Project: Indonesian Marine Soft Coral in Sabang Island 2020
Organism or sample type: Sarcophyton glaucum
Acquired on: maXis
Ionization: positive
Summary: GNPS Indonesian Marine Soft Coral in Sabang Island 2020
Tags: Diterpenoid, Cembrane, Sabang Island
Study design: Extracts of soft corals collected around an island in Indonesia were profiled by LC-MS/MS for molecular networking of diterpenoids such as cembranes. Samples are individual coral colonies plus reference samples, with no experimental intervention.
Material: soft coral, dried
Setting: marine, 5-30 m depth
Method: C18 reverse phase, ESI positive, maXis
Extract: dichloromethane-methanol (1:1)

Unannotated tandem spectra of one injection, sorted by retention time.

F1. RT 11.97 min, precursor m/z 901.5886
"m/e","intensity (%)"
"531.237","14"
"532.241","4"
"559.233","10"
"561.247","5"
"563.264","23"
"564.268","8"
"591.260","100"
"592.261","44"
"593.267","11"
"622.282","17"
"623.286","49"
"624.290","23"
"625.287","4"
"869.566","15"
"870.561","15"
"901.590","49"

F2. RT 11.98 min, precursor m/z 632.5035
"m/e","intensity (%)"
"224.110","100"
"225.114","12"
"428.362","9"
"429.371","8"
"629.571","6"
"632.501","97"

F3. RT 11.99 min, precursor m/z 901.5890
"m/e","intensity (%)"
"531.239","15"
"559.237","9"
"560.237","5"
"563.266","17"
"564.272","8"
"591.260","100"
"592.261","46"
"593.264","8"
"622.278","15"
"623.288","52"
"624.288","15"
"625.298","6"
"869.559","12"
"870.570","8"
"901.588","39"

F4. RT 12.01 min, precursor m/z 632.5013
"m/e","intensity (%)"
"109.073","4"
"179.126","5"
"224.111","100"
"225.115","4"
"226.943","6"
"359.292","4"
"369.297","4"
"428.365","39"
"429.371","11"
"629.402","4"
"629.471","4"
"629.539","11"
"630.558","6"
"632.503","82"

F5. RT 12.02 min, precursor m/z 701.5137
"m/e","intensity (%)"
"293.124","100"
"294.128","16"
"317.162","6"
"699.535","6"
"701.513","87"

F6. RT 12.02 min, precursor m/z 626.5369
"m/e","intensity (%)"
"85.001","7"
"99.017","22"
"144.081","2"
"157.028","3"
"191.163","3"
"209.173","5"
"219.082","13"
"226.942","4"
"257.235","3"
"283.184","3"
"311.210","16"
"312.221","3"
"356.349","3"
"370.287","4"
"428.369","5"
"476.992","3"
"541.018","5"
"623.030","22"
"623.376","3"
"624.034","6"
"624.535","4"
"626.536","100"

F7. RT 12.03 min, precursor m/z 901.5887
"m/e","intensity (%)"
"531.235","11"
"559.233","9"
"563.267","14"
"564.270","6"
"590.254","5"
"591.260","100"
"592.260","42"
"593.264","8"
"622.276","13"
"623.286","35"
"624.288","20"
"625.287","6"
"869.559","15"
"870.569","10"
"901.590","27"

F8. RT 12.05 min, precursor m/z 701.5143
"m/e","intensity (%)"
"293.125","100"
"294.128","18"
"317.164","5"
"699.532","5"
"701.513","93"

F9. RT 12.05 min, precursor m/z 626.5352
"m/e","intensity (%)"
"84.999","11"
"99.017","15"
"144.079","4"
"158.097","4"
"216.903","2"
"219.087","3"
"223.047","3"
"239.223","3"
"311.210","11"
"355.061","3"
"369.298","4"
"370.284","4"
"394.965","3"
"428.369","6"
"541.002","3"
"559.019","2"
"623.030","24"
"623.384","3"
"624.034","9"
"624.531","5"
"624.633","2"
"626.535","100"

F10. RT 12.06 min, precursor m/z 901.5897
"m/e","intensity (%)"
"516.252","6"
"531.242","9"
"532.231","5"
"559.239","8"
"560.234","4"
"563.267","14"
"564.268","8"
"591.259","100"
"592.263","30"
"593.269","9"
"622.283","15"
"623.286","41"
"624.289","11"
"627.235","7"
"869.567","19"
"870.568","9"
"897.658","4"
"898.675","6"
"899.649","4"
"901.587","43"

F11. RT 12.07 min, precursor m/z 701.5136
"m/e","intensity (%)"
"293.125","100"
"294.129","16"
"317.164","4"
"699.532","5"
"701.513","88"

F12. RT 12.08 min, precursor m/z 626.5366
"m/e","intensity (%)"
"84.999","11"
"99.018","12"
"144.083","3"
"158.944","4"
"209.172","3"
"226.936","4"
"299.049","3"
"311.210","13"
"312.214","5"
"356.340","3"
"413.974","2"
"428.371","7"
"540.999","5"
"567.462","4"
"623.033","44"
"623.332","3"
"623.379","3"
"624.032","12"
"624.328","2"
"624.503","2"
"624.561","4"
"626.537","100"

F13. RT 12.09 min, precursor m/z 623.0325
"m/e","intensity (%)"
"84.999","7"
"99.016","7"
"269.924","5"
"331.944","9"
"351.952","7"
"393.964","27"
"413.967","12"
"415.965","13"
"455.983","15"
"475.991","14"
"477.989","26"
"540.005","91"
"541.005","10"
"558.015","24"
"621.531","6"
"623.034","100"

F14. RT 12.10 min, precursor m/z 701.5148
"m/e","intensity (%)"
"293.125","100"
"294.128","16"
"317.164","7"
"699.536","6"
"701.514","77"

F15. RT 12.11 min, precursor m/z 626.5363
"m/e","intensity (%)"
"85.000","16"
"99.017","18"
"144.082","3"
"163.127","2"
"191.158","3"
"223.047","3"
"239.225","4"
"257.235","3"
"283.177","3"
"311.213","16"
"356.346","3"
"369.308","2"
"370.281","3"
"394.966","2"
"428.369","7"
"476.003","2"
"541.009","5"
"559.008","3"
"623.033","39"
"624.035","16"
"624.520","7"
"626.536","100"

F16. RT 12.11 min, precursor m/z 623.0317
"m/e","intensity (%)"
"84.999","4"
"99.018","8"
"226.938","5"
"287.938","4"
"311.212","6"
"331.945","11"
"351.953","6"
"393.961","12"
"413.972","10"
"415.967","10"
"455.985","15"
"475.989","15"
"477.987","33"
"540.004","72"
"541.001","9"
"558.015","29"
"621.413","4"
"623.033","100"

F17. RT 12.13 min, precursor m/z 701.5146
"m/e","intensity (%)"
"293.125","100"
"294.129","13"
"317.162","20"
"318.170","4"
"699.537","22"
"701.514","89"

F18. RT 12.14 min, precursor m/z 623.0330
"m/e","intensity (%)"
"85.000","5"
"247.921","4"
"289.933","7"
"311.212","5"
"331.945","10"
"333.938","4"
"349.956","4"
"351.950","8"
"353.947","6"
"393.965","16"
"395.961","8"
"413.970","11"
"415.971","7"
"455.980","14"
"457.979","4"
"475.991","21"
"477.986","34"
"540.005","82"
"541.007","7"
"558.014","24"
"623.034","100"

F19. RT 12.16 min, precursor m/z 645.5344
"m/e","intensity (%)"
"121.077","4"
"256.251","5"
"262.239","5"
"264.256","71"
"265.259","16"
"280.251","33"
"281.255","5"
"500.480","8"
"502.496","88"
"503.499","35"
"504.503","9"
"518.491","5"
"520.507","100"
"521.512","39"
"522.512","8"
"627.517","5"
"642.558","5"

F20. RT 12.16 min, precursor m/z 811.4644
"m/e","intensity (%)"
"128.120","1"
"184.054","9"
"196.054","2"
"226.939","1"
"270.976","3"
"273.173","1"
"329.018","1"
"555.222","9"
"556.221","2"
"583.252","13"
"584.250","2"
"585.252","2"
"587.465","1"
"685.470","1"
"689.500","3"
"808.496","1"
"808.626","2"
"808.683","3"
"809.455","2"
"809.527","1"
"809.623","2"
"811.466","100"

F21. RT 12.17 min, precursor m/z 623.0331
"m/e","intensity (%)"
"85.000","5"
"99.018","4"
"289.931","6"
"311.212","5"
"331.943","11"
"333.939","4"
"351.949","7"
"393.964","17"
"413.972","13"
"415.966","12"
"455.983","16"
"457.981","6"
"475.987","20"
"477.985","31"
"478.989","6"
"540.003","95"
"541.006","11"
"558.015","36"
"623.032","100"

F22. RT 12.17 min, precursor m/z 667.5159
"m/e","intensity (%)"
"129.979","13"
"147.992","87"
"540.473","4"
"542.490","72"
"543.492","27"
"544.494","4"
"558.481","5"
"560.499","69"
"561.503","28"
"562.508","4"
"665.494","5"
"667.516","100"

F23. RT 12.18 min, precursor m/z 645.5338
"m/e","intensity (%)"
"121.077","4"
"135.094","4"
"264.256","86"
"265.258","18"
"280.252","35"
"281.255","7"
"500.479","6"
"502.495","95"
"503.499","39"
"504.502","7"
"518.489","6"
"520.506","100"
"521.510","37"
"522.513","7"
"627.521","5"

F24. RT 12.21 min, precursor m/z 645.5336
"m/e","intensity (%)"
"121.077","4"
"135.094","4"
"256.250","4"
"262.241","6"
"264.256","88"
"265.259","18"
"280.252","35"
"281.256","6"
"500.481","8"
"502.496","100"
"503.499","38"
"504.502","6"
"518.491","8"
"520.506","96"
"521.510","38"
"522.512","7"
"627.520","5"

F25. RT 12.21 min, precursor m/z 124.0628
"m/e","intensity (%)"
"66.005","3"
"67.010","2"
"83.031","38"
"84.035","3"
"93.029","2"
"95.031","2"
"106.039","3"
"107.033","10"
"108.027","2"
"108.048","2"
"120.056","2"
"122.071","8"
"124.063","100"

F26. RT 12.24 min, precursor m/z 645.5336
"m/e","intensity (%)"
"121.077","5"
"262.241","7"
"264.256","78"
"265.259","16"
"280.251","32"
"281.255","7"
"500.480","10"
"502.496","96"
"503.498","37"
"504.501","7"
"518.490","10"
"519.495","4"
"520.507","100"
"521.510","38"
"522.514","7"
"627.524","4"

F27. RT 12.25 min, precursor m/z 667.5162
"m/e","intensity (%)"
"115.061","6"
"129.979","19"
"147.992","100"
"540.474","10"
"541.476","4"
"542.490","71"
"543.491","30"
"544.498","6"
"558.482","8"
"559.490","6"
"560.500","86"
"561.504","31"
"562.511","5"
"622.029","5"
"665.499","9"
"667.516","98"

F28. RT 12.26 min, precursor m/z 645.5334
"m/e","intensity (%)"
"121.077","5"
"135.095","5"
"256.250","5"
"262.241","12"
"264.256","91"
"265.260","21"
"280.252","42"
"281.255","7"
"500.479","14"
"501.482","6"
"502.495","98"
"503.499","40"
"504.502","6"
"518.491","12"
"519.494","6"
"520.506","100"
"521.509","40"
"522.513","7"
"627.523","5"

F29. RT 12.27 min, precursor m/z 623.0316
"m/e","intensity (%)"
"289.932","4"
"290.915","4"
"331.944","10"
"351.952","6"
"353.945","4"
"393.964","18"
"395.961","4"
"413.971","13"
"415.967","11"
"455.983","15"
"457.978","5"
"475.990","21"
"477.986","33"
"540.004","87"
"541.007","9"
"558.015","26"
"623.032","100"

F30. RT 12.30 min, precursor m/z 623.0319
"m/e","intensity (%)"
"289.931","5"
"290.916","4"
"331.945","7"
"351.951","6"
"353.946","4"
"393.965","15"
"413.970","9"
"415.968","9"
"455.982","12"
"457.978","4"
"475.990","15"
"477.986","29"
"540.003","79"
"541.009","10"
"558.015","27"
"623.032","100"

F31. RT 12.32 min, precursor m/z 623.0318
"m/e","intensity (%)"
"269.926","4"
"289.932","6"
"290.916","4"
"331.945","12"
"351.953","8"
"373.958","4"
"393.964","19"
"413.972","11"
"415.966","8"
"455.984","15"
"457.978","5"
"475.991","17"
"477.987","32"
"540.004","82"
"541.008","10"
"558.015","28"
"623.032","100"

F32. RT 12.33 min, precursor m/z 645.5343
"m/e","intensity (%)"
"95.058","4"
"121.078","8"
"214.903","5"
"262.239","8"
"264.256","75"
"265.260","13"
"280.251","29"
"281.257","5"
"500.479","15"
"501.489","5"
"502.496","95"
"503.498","38"
"504.500","7"
"518.494","14"
"519.494","4"
"520.505","100"
"521.509","41"
"522.515","9"
"627.525","4"
"644.010","7"

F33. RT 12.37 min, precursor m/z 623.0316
"m/e","intensity (%)"
"287.937","4"
"289.932","6"
"331.944","9"
"351.952","7"
"373.956","4"
"393.963","19"
"413.971","13"
"415.968","12"
"455.983","15"
"457.979","5"
"475.990","19"
"477.986","32"
"478.985","4"
"540.004","83"
"541.008","10"
"558.015","27"
"623.031","100"

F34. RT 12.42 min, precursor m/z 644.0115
"m/e","intensity (%)"
"188.902","11"
"230.876","12"
"250.923","9"
"264.255","43"
"265.262","10"
"280.251","26"
"325.206","100"
"326.209","22"
"327.221","16"
"339.186","18"
"341.167","11"
"341.202","33"
"342.203","8"
"343.215","39"
"344.223","8"
"387.176","9"
"500.478","11"
"502.496","79"
"503.497","22"
"520.506","64"
"521.511","19"
"644.009","59"

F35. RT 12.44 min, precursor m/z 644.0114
"m/e","intensity (%)"
"214.899","7"
"248.887","11"
"250.924","6"
"264.256","23"
"280.252","17"
"325.205","100"
"326.206","37"
"327.218","26"
"339.186","28"
"340.181","6"
"341.199","42"
"342.206","13"
"343.214","29"
"344.217","8"
"357.146","7"
"502.496","48"
"503.498","20"
"518.491","8"
"520.505","36"
"521.514","27"
"602.016","9"
"644.011","54"

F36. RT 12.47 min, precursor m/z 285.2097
"m/e","intensity (%)"
"105.044","64"
"107.059","52"
"119.060","61"
"121.077","46"
"131.062","41"
"133.077","69"
"143.064","55"
"145.078","72"
"147.096","62"
"157.080","86"
"159.097","84"
"169.081","47"
"171.097","100"
"175.093","49"
"183.098","42"
"185.113","65"
"199.130","51"
"208.866","61"
"211.131","67"
"226.878","44"
"227.164","85"
"285.211","50"

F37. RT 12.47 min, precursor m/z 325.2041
"m/e","intensity (%)"
"170.849","26"
"172.843","52"
"174.880","11"
"188.859","14"
"189.858","11"
"190.854","58"
"200.854","19"
"201.847","10"
"202.854","9"
"206.870","21"
"208.865","35"
"224.887","23"
"226.877","59"
"234.866","12"
"238.877","10"
"246.851","9"
"254.873","13"
"262.858","12"
"264.862","35"
"280.877","9"
"282.869","17"
"325.203","100"

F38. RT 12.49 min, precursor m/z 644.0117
"m/e","intensity (%)"
"264.254","4"
"325.204","100"
"326.207","23"
"327.222","21"
"328.223","5"
"339.185","15"
"340.187","5"
"341.200","33"
"342.204","8"
"343.219","16"
"344.218","6"
"502.497","6"
"520.501","6"
"644.011","61"

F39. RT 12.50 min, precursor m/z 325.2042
"m/e","intensity (%)"
"170.847","15"
"172.842","27"
"188.861","13"
"190.855","31"
"198.858","12"
"200.856","16"
"201.852","11"
"206.871","21"
"207.865","15"
"208.866","31"
"218.850","18"
"219.852","8"
"222.885","8"
"224.883","32"
"226.877","100"
"244.852","14"
"246.848","21"
"252.879","8"
"254.874","8"
"264.863","13"
"280.882","8"
"325.203","72"

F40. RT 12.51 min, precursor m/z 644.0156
"m/e","intensity (%)"
"264.258","5"
"323.198","4"
"325.206","100"
"326.211","24"
"327.223","18"
"328.222","4"
"339.186","24"
"340.189","7"
"341.199","22"
"342.207","5"
"343.217","26"
"344.219","9"
"357.148","5"
"520.520","8"
"644.014","46"

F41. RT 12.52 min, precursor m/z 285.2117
"m/e","intensity (%)"
"93.043","51"
"105.044","65"
"107.060","55"
"119.062","65"
"121.078","52"
"131.063","40"
"133.079","61"
"135.094","36"
"143.064","57"
"145.079","98"
"147.096","41"
"157.082","93"
"159.097","100"
"163.093","39"
"169.081","57"
"171.099","91"
"175.094","43"
"183.098","46"
"185.116","65"
"190.857","37"
"227.166","66"
"267.199","53"

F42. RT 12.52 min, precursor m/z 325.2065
"m/e","intensity (%)"
"109.076","10"
"170.850","33"
"172.844","37"
"188.861","25"
"190.854","33"
"198.858","12"
"200.854","19"
"202.857","25"
"206.872","26"
"208.868","46"
"216.862","11"
"218.853","20"
"224.885","30"
"225.883","20"
"226.879","100"
"244.853","20"
"246.853","13"
"254.881","13"
"264.863","16"
"280.876","12"
"282.874","11"
"325.206","68"
